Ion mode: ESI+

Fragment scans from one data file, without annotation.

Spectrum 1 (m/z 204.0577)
136.0628: 59%; 134.0970: 8%; 129.1036: 7%; 118.0871: 10%; 102.1284: 72%; 86.0972: 7%; 84.0815: 25%; 72.0813: 13%; 70.0656: 100%; 56.0503: 10%

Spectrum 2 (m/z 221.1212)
203.9051: 3%; 185.9128: 8%; 155.9019: 18%; 110.0720: 3%; 84.9603: 100%; 84.0815: 27%; 70.0658: 7%; 68.9828: 17%; 66.0199: 6%

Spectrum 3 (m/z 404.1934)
268.1062: 10%; 136.0628: 59%; 134.0970: 8%; 129.1036: 7%; 118.0871: 10%; 102.1284: 72%; 84.0815: 25%; 72.0813: 13%; 70.0656: 100%; 56.0503: 10%

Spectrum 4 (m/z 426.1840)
404.1950: 8%; 268.1061: 15%; 136.0628: 88%; 134.0972: 11%; 129.1036: 11%; 118.0870: 9%; 110.0718: 8%; 102.1284: 100%; 84.0815: 36%; 72.0813: 19%

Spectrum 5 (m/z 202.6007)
136.0628: 59%; 134.0970: 8%; 118.0871: 10%; 110.0717: 6%; 102.1284: 72%; 86.0972: 7%; 84.0815: 25%; 72.0813: 13%; 70.0656: 100%; 56.0503: 10%

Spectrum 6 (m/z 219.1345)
136.0628: 59%; 128.1079: 15%; 123.0121: 94%; 102.1284: 72%; 100.0764: 92%; 88.0764: 83%; 84.0815: 25%; 70.0656: 100%; 59.0499: 81%; 56.0503: 14%

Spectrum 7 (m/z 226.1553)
136.0628: 59%; 128.1079: 15%; 123.0121: 94%; 102.1284: 72%; 100.0764: 92%; 88.0764: 83%; 84.0815: 25%; 70.0656: 100%; 59.0499: 81%; 56.0503: 14%

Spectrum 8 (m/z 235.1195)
233.0657: 6%; 232.0629: 100%; 136.0628: 5%; 102.1284: 6%; 84.0815: 2%; 70.0656: 8%

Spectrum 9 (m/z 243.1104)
233.0657: 3%; 232.0629: 47%; 211.0837: 6%; 210.0807: 100%; 123.0121: 4%; 102.1284: 3%; 100.0764: 4%; 88.0764: 3%; 70.0656: 4%; 59.0499: 3%

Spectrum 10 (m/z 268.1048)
233.0657: 6%; 232.0629: 100%; 136.0628: 5%; 102.1284: 6%; 84.0815: 2%; 70.0656: 8%

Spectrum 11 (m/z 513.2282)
442.1392: 4%; 441.1365: 26%; 233.0656: 7%; 232.0629: 100%; 136.0628: 5%; 102.1284: 6%; 84.0815: 2%; 70.0656: 7%

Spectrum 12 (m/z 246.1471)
233.0657: 6%; 232.0629: 100%; 136.0628: 5%; 102.1284: 6%; 84.0815: 2%; 70.0656: 8%

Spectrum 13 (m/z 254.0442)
248.0356: 16%; 136.0628: 59%; 128.1079: 15%; 123.0121: 94%; 102.1284: 72%; 100.0764: 92%; 88.0764: 83%; 84.0815: 25%; 70.0656: 100%; 59.0499: 81%

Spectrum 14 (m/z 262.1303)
233.0657: 6%; 232.0629: 100%; 136.0628: 5%; 123.0121: 8%; 102.1284: 6%; 100.0764: 8%; 88.0764: 7%; 84.0815: 2%; 70.0656: 8%; 59.0499: 7%

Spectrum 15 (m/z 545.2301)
210.0807: 100%; 136.0628: 2%; 123.0121: 4%; 102.1284: 3%; 100.0764: 4%; 88.0764: 3%; 70.0656: 4%; 59.0499: 3%

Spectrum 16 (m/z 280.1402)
233.0657: 6%; 232.0629: 100%; 136.0628: 5%; 123.0121: 8%; 102.1284: 6%; 100.0764: 8%; 88.0764: 7%; 84.0815: 2%; 70.0656: 8%; 59.0499: 7%

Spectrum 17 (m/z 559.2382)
441.1365: 14%; 233.0656: 4%; 232.0629: 53%; 211.0836: 7%; 210.0807: 100%; 123.0121: 3%; 102.1284: 3%; 100.0764: 3%; 70.0656: 4%; 59.0499: 3%

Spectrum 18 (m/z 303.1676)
233.0657: 3%; 232.0629: 47%; 211.0837: 6%; 210.0807: 100%; 123.0121: 4%; 102.1284: 3%; 100.0764: 4%; 88.0764: 3%; 70.0656: 4%; 59.0499: 3%

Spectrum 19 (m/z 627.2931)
233.0656: 4%; 232.0629: 53%; 211.0836: 7%; 210.0807: 100%; 123.0121: 3%; 102.1284: 3%; 100.0764: 3%; 88.0764: 3%; 70.0656: 4%; 59.0499: 3%

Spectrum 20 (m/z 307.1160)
232.0629: 47%; 211.0837: 6%; 210.0807: 100%; 136.0628: 2%; 123.0121: 4%; 102.1284: 3%; 100.0764: 4%; 88.0764: 3%; 70.0656: 4%; 59.0499: 3%

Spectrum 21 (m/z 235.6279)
229.9058: 13%; 185.9128: 8%; 155.9019: 18%; 110.0720: 3%; 89.0605: 3%; 84.9603: 100%; 84.0815: 27%; 70.0658: 7%; 68.9828: 17%; 66.0199: 6%

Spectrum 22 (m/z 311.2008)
268.1062: 13%; 136.0628: 82%; 134.0970: 11%; 129.1036: 10%; 118.0871: 14%; 110.0717: 9%; 102.1284: 100%; 86.0972: 10%; 84.0815: 35%; 72.0813: 19%

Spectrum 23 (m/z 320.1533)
233.0657: 3%; 232.0629: 47%; 211.0837: 6%; 210.0807: 100%; 123.0121: 4%; 102.1284: 3%; 100.0764: 4%; 88.0764: 3%; 70.0656: 4%; 59.0499: 3%

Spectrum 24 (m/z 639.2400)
441.1365: 14%; 233.0656: 4%; 232.0629: 53%; 211.0836: 7%; 210.0807: 100%; 123.0121: 3%; 102.1284: 3%; 100.0764: 3%; 70.0656: 4%; 59.0499: 3%

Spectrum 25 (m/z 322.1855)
211.0837: 6%; 210.0807: 100%; 136.0628: 2%; 123.0121: 4%; 102.1284: 3%; 100.0764: 4%; 88.0764: 3%; 70.0656: 4%; 59.0499: 3%

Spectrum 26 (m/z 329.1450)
136.0628: 59%; 102.1284: 72%; 100.0764: 92%; 98.0973: 13%; 88.0764: 83%; 86.0609: 13%; 84.0815: 25%; 72.0813: 13%; 70.0656: 100%; 59.0499: 81%

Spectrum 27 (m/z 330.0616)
233.0657: 6%; 232.0629: 100%; 136.0628: 5%; 123.0121: 8%; 102.1284: 6%; 100.0764: 8%; 88.0764: 7%; 84.0815: 2%; 70.0656: 8%; 59.0499: 7%

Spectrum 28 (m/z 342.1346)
268.1062: 13%; 136.0628: 82%; 134.0970: 11%; 129.1036: 10%; 118.0871: 14%; 110.0717: 9%; 102.1284: 100%; 86.0972: 10%; 84.0815: 35%; 72.0813: 19%

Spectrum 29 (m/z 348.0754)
268.1062: 13%; 254.0451: 9%; 136.0628: 82%; 134.0970: 11%; 129.1036: 10%; 118.0871: 14%; 102.1284: 100%; 86.0972: 10%; 84.0815: 35%; 72.0813: 19%

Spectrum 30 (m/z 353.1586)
211.0837: 6%; 210.0807: 100%; 136.0628: 2%; 123.0121: 4%; 102.1284: 3%; 100.0764: 4%; 88.0764: 3%; 70.0656: 4%; 59.0499: 3%

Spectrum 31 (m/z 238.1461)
229.9058: 13%; 185.9128: 8%; 155.9019: 18%; 110.0720: 3%; 89.0605: 3%; 84.9603: 100%; 84.0815: 27%; 70.0658: 7%; 68.9828: 17%; 66.0199: 6%

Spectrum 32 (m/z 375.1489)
233.0657: 6%; 232.0629: 100%; 136.0628: 5%; 102.1284: 6%; 84.0815: 2%; 70.0656: 8%

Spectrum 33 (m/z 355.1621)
233.0657: 6%; 232.0629: 100%; 136.0628: 5%; 102.1284: 6%; 100.0764: 8%; 84.0815: 2%; 70.0656: 8%; 59.0499: 7%

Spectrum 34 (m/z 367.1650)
233.0657: 6%; 232.0629: 100%; 136.0628: 5%; 123.0121: 8%; 102.1284: 6%; 100.0764: 8%; 88.0764: 7%; 84.0815: 2%; 70.0656: 8%; 59.0499: 7%

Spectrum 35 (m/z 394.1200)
233.0657: 3%; 232.0629: 47%; 211.0837: 6%; 210.0807: 100%; 123.0121: 4%; 102.1284: 3%; 100.0764: 4%; 88.0764: 3%; 70.0656: 4%; 59.0499: 3%

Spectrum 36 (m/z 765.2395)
136.0628: 72%; 128.1080: 18%; 102.1284: 81%; 100.0764: 87%; 98.0972: 13%; 86.0609: 18%; 84.0450: 35%; 72.0813: 15%; 70.0656: 100%; 56.0502: 15%

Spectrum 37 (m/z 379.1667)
233.0657: 3%; 232.0629: 47%; 211.0837: 6%; 210.0807: 100%; 123.0121: 4%; 102.1284: 3%; 100.0764: 4%; 88.0764: 3%; 70.0656: 4%; 59.0499: 3%

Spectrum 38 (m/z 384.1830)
268.1062: 13%; 136.0628: 82%; 134.0970: 11%; 129.1036: 10%; 118.0871: 14%; 110.0717: 9%; 102.1284: 100%; 86.0972: 10%; 84.0815: 35%; 72.0813: 19%

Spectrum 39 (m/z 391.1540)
233.0657: 6%; 232.0629: 100%; 136.0628: 5%; 123.0121: 8%; 102.1284: 6%; 100.0764: 8%; 88.0764: 7%; 84.0815: 2%; 70.0656: 8%; 59.0499: 7%

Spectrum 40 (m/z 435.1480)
268.1062: 10%; 136.0628: 59%; 134.0970: 8%; 128.1079: 17%; 118.0871: 10%; 102.1284: 72%; 84.0815: 25%; 72.0813: 13%; 70.0656: 100%; 56.0503: 10%

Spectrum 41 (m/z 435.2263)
233.0657: 6%; 232.0629: 100%; 136.0628: 5%; 123.0121: 8%; 102.1284: 6%; 100.0764: 8%; 88.0764: 7%; 84.0815: 2%; 70.0656: 8%; 59.0499: 7%

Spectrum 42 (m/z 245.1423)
229.9058: 13%; 203.9051: 3%; 185.9128: 8%; 155.9019: 18%; 110.0720: 3%; 84.9603: 100%; 84.0815: 27%; 70.0658: 7%; 68.9828: 17%; 66.0199: 6%

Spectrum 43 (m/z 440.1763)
233.0657: 3%; 232.0629: 47%; 211.0837: 6%; 210.0807: 100%; 123.0121: 4%; 102.1284: 3%; 100.0764: 4%; 88.0764: 3%; 70.0656: 4%; 59.0499: 3%

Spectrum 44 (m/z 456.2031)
442.1395: 3%; 441.1365: 22%; 233.0657: 6%; 232.0629: 100%; 136.0628: 5%; 102.1284: 6%; 84.0815: 2%; 70.0656: 8%

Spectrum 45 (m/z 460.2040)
442.1395: 3%; 441.1365: 22%; 233.0657: 6%; 232.0629: 100%; 136.0628: 5%; 102.1284: 6%; 84.0815: 2%; 70.0656: 8%

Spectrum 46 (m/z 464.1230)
268.1062: 13%; 254.0451: 9%; 136.0628: 82%; 134.0970: 11%; 129.1036: 10%; 118.0871: 14%; 110.0717: 9%; 102.1284: 100%; 84.0815: 35%; 72.0813: 19%

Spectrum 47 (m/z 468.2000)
268.1062: 13%; 136.0628: 82%; 134.0970: 11%; 129.1036: 10%; 118.0871: 14%; 110.0717: 9%; 102.1284: 100%; 84.0815: 35%; 84.0450: 9%; 72.0813: 19%

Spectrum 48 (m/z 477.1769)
233.0657: 6%; 232.0629: 100%; 136.0628: 5%; 102.1284: 6%; 84.0815: 2%; 70.0656: 8%

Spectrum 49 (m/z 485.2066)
442.1395: 3%; 441.1365: 22%; 233.0657: 6%; 232.0629: 100%; 136.0628: 5%; 102.1284: 6%; 84.0450: 2%

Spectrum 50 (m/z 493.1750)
233.0657: 6%; 232.0629: 100%; 136.0628: 5%; 123.0121: 8%; 102.1284: 6%; 100.0764: 8%; 88.0764: 7%; 84.0815: 2%; 70.0656: 8%; 59.0499: 7%

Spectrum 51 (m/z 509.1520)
268.1062: 10%; 136.0628: 59%; 128.1079: 17%; 118.0871: 10%; 102.1284: 72%; 86.0609: 11%; 84.0815: 25%; 72.0813: 13%; 70.0656: 100%; 56.0503: 10%

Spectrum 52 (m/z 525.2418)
233.0657: 3%; 232.0629: 47%; 211.0837: 6%; 210.0807: 100%; 123.0121: 4%; 102.1284: 3%; 100.0764: 4%; 88.0764: 3%; 70.0656: 4%; 59.0499: 3%

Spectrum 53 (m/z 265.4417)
229.9058: 13%; 185.9128: 8%; 155.9019: 18%; 110.0720: 3%; 89.0605: 3%; 84.9603: 100%; 84.0815: 27%; 70.0658: 7%; 68.9828: 17%; 66.0199: 6%

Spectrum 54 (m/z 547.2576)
233.0657: 3%; 232.0629: 47%; 211.0837: 6%; 210.0807: 100%; 123.0121: 4%; 102.1284: 3%; 100.0764: 4%; 88.0764: 3%; 70.0656: 4%; 59.0499: 3%

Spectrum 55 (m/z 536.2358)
233.0657: 6%; 232.0629: 100%; 136.0628: 5%; 123.0121: 8%; 102.1284: 6%; 100.0764: 8%; 88.0764: 7%; 84.0815: 2%; 70.0656: 8%; 59.0499: 7%

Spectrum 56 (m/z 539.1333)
442.1395: 3%; 441.1365: 22%; 233.0657: 6%; 232.0629: 100%; 136.0628: 5%; 102.1284: 6%; 84.0815: 2%; 70.0656: 8%

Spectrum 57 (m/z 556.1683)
268.1062: 10%; 144.9939: 11%; 136.0628: 59%; 134.0970: 8%; 129.1036: 7%; 102.1284: 72%; 84.0815: 25%; 72.0813: 13%; 70.0656: 100%; 56.0503: 10%

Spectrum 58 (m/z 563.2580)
233.0657: 3%; 232.0629: 47%; 211.0837: 6%; 210.0807: 100%; 123.0121: 4%; 102.1284: 3%; 100.0764: 4%; 88.0764: 3%; 70.0656: 4%; 59.0499: 3%

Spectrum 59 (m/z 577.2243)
268.1062: 10%; 136.0628: 59%; 128.1079: 17%; 118.0871: 10%; 102.1284: 72%; 86.0609: 11%; 84.0815: 25%; 72.0813: 13%; 70.0656: 100%; 56.0503: 10%

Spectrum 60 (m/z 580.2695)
233.0657: 3%; 232.0629: 47%; 211.0837: 6%; 210.0807: 100%; 123.0121: 4%; 102.1284: 3%; 100.0764: 4%; 88.0764: 3%; 70.0656: 4%; 59.0499: 3%

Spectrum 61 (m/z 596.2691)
441.1365: 11%; 233.0657: 3%; 232.0629: 47%; 211.0837: 6%; 210.0807: 100%; 123.0121: 4%; 100.0764: 4%; 88.0764: 3%; 70.0656: 4%; 59.0499: 3%

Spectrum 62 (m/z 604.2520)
233.0657: 3%; 232.0629: 47%; 211.0837: 6%; 210.0807: 100%; 123.0121: 4%; 102.1284: 3%; 100.0764: 4%; 88.0764: 3%; 70.0656: 4%; 59.0499: 3%

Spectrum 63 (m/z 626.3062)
441.1365: 14%; 233.0656: 4%; 232.0629: 53%; 211.0836: 7%; 210.0807: 100%; 123.0121: 3%; 102.1284: 3%; 100.0764: 3%; 70.0656: 4%; 59.0499: 3%

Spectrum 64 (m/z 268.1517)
229.9058: 13%; 203.9051: 3%; 185.9128: 8%; 155.9019: 18%; 89.0605: 3%; 84.9603: 100%; 70.0658: 7%; 68.9828: 17%; 66.0199: 6%

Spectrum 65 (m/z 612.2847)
211.0837: 6%; 210.0807: 100%; 136.0628: 2%; 123.0121: 4%; 102.1284: 3%; 100.0764: 4%; 88.0764: 3%; 70.0656: 4%; 59.0499: 3%

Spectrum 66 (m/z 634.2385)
268.1062: 10%; 136.0628: 59%; 128.1079: 17%; 118.0871: 10%; 102.1284: 72%; 86.0609: 11%; 84.0815: 25%; 72.0813: 13%; 70.0656: 100%; 56.0503: 10%

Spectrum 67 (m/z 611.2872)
211.0837: 6%; 210.0807: 100%; 136.0628: 2%; 123.0121: 4%; 102.1284: 3%; 100.0764: 4%; 88.0764: 3%; 70.0656: 4%; 59.0499: 3%

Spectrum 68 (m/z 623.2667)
268.1062: 10%; 136.0628: 59%; 128.1079: 17%; 118.0871: 10%; 102.1284: 72%; 86.0609: 11%; 84.0815: 25%; 72.0813: 13%; 70.0656: 100%; 56.0503: 10%

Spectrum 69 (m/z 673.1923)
136.0628: 59%; 128.1079: 17%; 102.1284: 72%; 100.0764: 92%; 98.0973: 13%; 88.0764: 83%; 84.0815: 25%; 70.0656: 100%; 59.0499: 81%; 56.0503: 17%

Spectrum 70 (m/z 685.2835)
233.0657: 6%; 232.0629: 100%; 136.0628: 5%; 123.0121: 8%; 102.1284: 6%; 100.0764: 8%; 88.0764: 7%; 84.0450: 3%; 70.0656: 8%; 59.0499: 7%

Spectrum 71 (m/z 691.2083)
211.0837: 6%; 210.0807: 100%; 123.0121: 4%; 100.0764: 4%; 88.0764: 3%; 70.0656: 4%; 59.0499: 3%

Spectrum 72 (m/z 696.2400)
268.1062: 10%; 136.0628: 59%; 128.1079: 17%; 118.0871: 10%; 102.1284: 72%; 86.0609: 11%; 84.0815: 25%; 72.0813: 13%; 70.0656: 100%; 56.0503: 10%

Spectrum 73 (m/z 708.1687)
268.1062: 10%; 136.0628: 59%; 128.1079: 17%; 118.0871: 10%; 102.1284: 72%; 86.0609: 18%; 84.0450: 35%; 72.0813: 13%; 70.0656: 100%; 56.0503: 10%

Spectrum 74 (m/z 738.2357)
268.1062: 10%; 136.0628: 59%; 128.1079: 17%; 118.0871: 10%; 102.1284: 72%; 86.0609: 11%; 84.0815: 25%; 72.0813: 13%; 70.0656: 100%; 56.0503: 10%

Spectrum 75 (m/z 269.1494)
229.9058: 13%; 203.9051: 3%; 185.9128: 8%; 155.9019: 18%; 110.0720: 3%; 89.0605: 3%; 84.9603: 100%; 84.0815: 27%; 70.0658: 7%

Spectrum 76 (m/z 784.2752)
268.1062: 10%; 136.0628: 59%; 128.1079: 17%; 118.0871: 10%; 102.1284: 72%; 86.0609: 18%; 84.0450: 35%; 72.0813: 13%; 70.0656: 100%; 56.0503: 10%

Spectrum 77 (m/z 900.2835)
211.0837: 6%; 210.0807: 100%; 136.0628: 2%; 123.0121: 4%; 102.1284: 3%; 100.0764: 4%; 88.0764: 3%; 70.0656: 4%; 59.0499: 3%

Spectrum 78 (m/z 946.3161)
136.0628: 59%; 128.1079: 17%; 118.0871: 10%; 102.1284: 72%; 98.0973: 13%; 86.0609: 18%; 84.0450: 35%; 72.0813: 13%; 70.0656: 100%; 56.0503: 10%

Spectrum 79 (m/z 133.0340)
128.1079: 10%; 123.0122: 100%; 118.0871: 10%; 100.0764: 97%; 98.0973: 14%; 88.0764: 86%; 86.0608: 13%; 70.0656: 94%; 59.0499: 87%; 56.0503: 13%

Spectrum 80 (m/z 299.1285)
166.0546: 6%; 163.0614: 4%; 143.0826: 4%; 128.1078: 10%; 118.0871: 10%; 98.0973: 16%; 88.0764: 100%; 86.0607: 14%; 70.0656: 97%; 56.0502: 11%

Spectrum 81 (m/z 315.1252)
163.0614: 44%; 148.0612: 14%; 145.0504: 15%; 143.0826: 40%; 130.0518: 5%; 118.0871: 100%; 97.0293: 4%; 90.0555: 7%; 85.0292: 30%; 84.9604: 17%

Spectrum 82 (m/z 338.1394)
163.0614: 4%; 136.0628: 6%; 128.1078: 10%; 118.0871: 10%; 102.1285: 16%; 86.0607: 12%; 84.0816: 13%; 71.0692: 4%; 70.0656: 100%; 56.0502: 11%

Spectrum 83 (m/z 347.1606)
268.1058: 5%; 254.0452: 5%; 163.0615: 5%; 136.0627: 27%; 134.0970: 4%; 118.0871: 11%; 102.1285: 38%; 84.0816: 19%; 72.0814: 9%; 70.0656: 100%

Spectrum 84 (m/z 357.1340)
123.0121: 100%; 102.1285: 13%; 100.0764: 94%; 98.0973: 14%; 88.0764: 85%; 86.0607: 12%; 84.0816: 11%; 70.0656: 83%; 59.0499: 84%; 56.0502: 14%

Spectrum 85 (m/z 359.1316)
327.1606: 8%; 325.1162: 13%; 163.0615: 46%; 152.0578: 30%; 148.0613: 15%; 145.0506: 16%; 118.0871: 100%; 97.0297: 7%; 90.0556: 7%; 85.0293: 36%

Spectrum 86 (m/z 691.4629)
133.0874: 3%; 102.1284: 3%; 97.9697: 12%; 84.9605: 100%; 57.0710: 6%

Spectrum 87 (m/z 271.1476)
229.9058: 13%; 203.9051: 3%; 185.9128: 8%; 155.9019: 18%; 89.0605: 3%; 84.9603: 100%; 70.0658: 7%

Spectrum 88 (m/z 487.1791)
268.1058: 11%; 254.0452: 14%; 163.0615: 13%; 136.0627: 70%; 134.0970: 11%; 118.0871: 28%; 102.1285: 100%; 84.0452: 65%; 72.0814: 22%; 56.0503: 28%

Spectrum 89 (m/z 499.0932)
136.0627: 25%; 123.0122: 100%; 102.1285: 36%; 100.0764: 97%; 98.0973: 14%; 88.0764: 86%; 86.0608: 13%; 84.0816: 18%; 70.0656: 94%; 59.0499: 87%

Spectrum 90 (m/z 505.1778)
441.1365: 7%; 232.0629: 31%; 211.0837: 7%; 210.0807: 100%; 123.0122: 3%; 100.0764: 3%; 88.0764: 3%; 70.0656: 3%; 59.0499: 3%

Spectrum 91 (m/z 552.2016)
357.1358: 7%; 327.1606: 5%; 325.1163: 12%; 163.0614: 44%; 148.0612: 14%; 143.0826: 40%; 118.0871: 100%; 90.0555: 7%; 85.0292: 30%; 84.9604: 17%

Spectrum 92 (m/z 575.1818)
419.1533: 4%; 232.0629: 100%; 136.0627: 3%; 123.0122: 11%; 102.1285: 4%; 100.0764: 11%; 88.0764: 9%; 70.0656: 10%; 59.0499: 10%

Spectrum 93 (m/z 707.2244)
442.1395: 4%; 441.1365: 23%; 233.0655: 6%; 232.0629: 100%; 123.0122: 11%; 102.1285: 4%; 100.0764: 11%; 88.0764: 9%; 70.0656: 10%; 59.0499: 10%

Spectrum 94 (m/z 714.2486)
357.1358: 7%; 327.1606: 5%; 118.0871: 100%; 84.9604: 17%

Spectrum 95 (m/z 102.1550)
100.0764: 100%; 98.0973: 14%; 88.0764: 90%; 86.0608: 10%; 84.0815: 10%; 71.0692: 3%; 70.0656: 86%; 59.0499: 89%; 57.0593: 3%; 56.0501: 9%

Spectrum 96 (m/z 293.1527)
185.9129: 43%; 155.9021: 100%; 133.0872: 12%; 129.1033: 21%; 112.0899: 6%; 102.1286: 13%; 97.9699: 26%; 89.0603: 33%; 84.0451: 20%; 57.0710: 18%

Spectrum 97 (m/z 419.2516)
211.0836: 7%; 210.0807: 100%; 123.0122: 3%; 100.0764: 3%; 88.0764: 2%; 70.0656: 2%; 59.0499: 2%

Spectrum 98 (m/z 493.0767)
441.1364: 3%; 232.0627: 9%; 211.0836: 7%; 210.0807: 100%; 123.0122: 3%; 100.0764: 3%; 88.0764: 2%; 70.0656: 2%; 59.0499: 2%

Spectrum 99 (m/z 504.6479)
211.0836: 7%; 210.0807: 100%; 123.0122: 3%; 100.0764: 3%; 88.0764: 2%; 70.0656: 2%; 59.0499: 2%

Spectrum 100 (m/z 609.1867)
441.1364: 3%; 232.0627: 9%; 211.0836: 7%; 210.0807: 100%; 123.0122: 3%; 100.0764: 3%; 88.0764: 2%; 70.0656: 2%; 59.0499: 2%

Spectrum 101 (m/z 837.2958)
211.0836: 7%; 210.0807: 100%; 123.0122: 3%; 100.0764: 3%; 88.0764: 2%; 70.0656: 2%; 59.0499: 2%

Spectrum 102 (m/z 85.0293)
85.0292: 2%; 71.0692: 4%; 70.0656: 97%; 59.0499: 100%; 57.0590: 7%; 56.0501: 11%

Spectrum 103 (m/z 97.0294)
89.0793: 2%; 89.0607: 2%; 88.0764: 100%; 86.0608: 14%; 84.0815: 11%; 71.0692: 4%; 70.0656: 96%; 59.0499: 99%; 57.0590: 6%; 56.0501: 11%

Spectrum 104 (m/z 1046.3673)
441.1365: 3%; 211.0836: 7%; 210.0807: 100%; 123.0121: 3%; 100.0764: 3%; 88.0764: 2%; 70.0656: 2%; 59.0499: 2%

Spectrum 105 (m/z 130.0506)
97.9700: 8%; 89.0607: 100%

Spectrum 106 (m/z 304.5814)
211.0836: 7%; 210.0807: 100%; 123.0121: 3%; 100.0764: 3%; 88.0764: 2%; 70.0656: 2%; 59.0499: 2%

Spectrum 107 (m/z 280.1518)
229.9058: 13%; 203.9051: 3%; 185.9128: 8%; 155.9019: 18%; 110.0720: 3%; 84.9603: 100%; 70.0658: 7%; 68.9828: 17%

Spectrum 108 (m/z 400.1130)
211.0836: 7%; 210.0807: 100%; 123.0121: 3%; 100.0764: 3%; 88.0764: 2%; 70.0656: 2%; 59.0499: 2%

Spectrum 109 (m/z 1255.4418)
457.1045: 2%; 441.1365: 35%; 438.1309: 3%; 248.0318: 2%; 233.0656: 7%; 232.0627: 100%

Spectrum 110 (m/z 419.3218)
232.0627: 11%; 211.0836: 7%; 210.0807: 100%; 123.0122: 3%; 100.0764: 3%; 88.0764: 2%; 70.0656: 2%; 59.0499: 2%

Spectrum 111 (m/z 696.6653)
666.1761: 4%; 457.1044: 3%; 441.1365: 34%; 233.0657: 6%; 232.0627: 100%

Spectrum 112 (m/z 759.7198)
682.1520: 5%; 666.1761: 100%; 542.6642: 6%; 473.0766: 10%; 457.1044: 67%; 216.0896: 7%; 133.0866: 4%

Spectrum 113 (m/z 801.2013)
441.1365: 4%; 232.0627: 12%; 211.0835: 7%; 210.0806: 100%; 123.0121: 3%; 100.0765: 3%; 88.0764: 2%; 70.0656: 2%; 59.0499: 2%

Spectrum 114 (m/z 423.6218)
232.0627: 15%; 211.0836: 7%; 210.0806: 100%; 123.0121: 3%; 100.0765: 3%; 88.0763: 2%; 70.0656: 2%; 59.0499: 2%

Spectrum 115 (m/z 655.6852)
473.0769: 18%; 457.1044: 98%; 438.1311: 100%; 334.0924: 27%; 216.0891: 14%; 133.0869: 7%

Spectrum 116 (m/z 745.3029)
457.1044: 3%; 441.1365: 32%; 438.1311: 3%; 233.0657: 6%; 232.0627: 100%; 84.0817: 2%

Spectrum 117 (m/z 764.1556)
542.6663: 6%; 473.0769: 18%; 457.1044: 98%; 438.1311: 100%; 334.0924: 27%; 283.2658: 2%; 248.0311: 93%; 216.0891: 14%; 133.0869: 7%; 84.9605: 12%

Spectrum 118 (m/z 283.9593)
229.9058: 13%; 185.9128: 8%; 155.9019: 18%; 110.0720: 3%; 89.0605: 3%; 84.9603: 100%; 84.0815: 27%; 70.0658: 7%; 68.9828: 17%; 66.0199: 6%
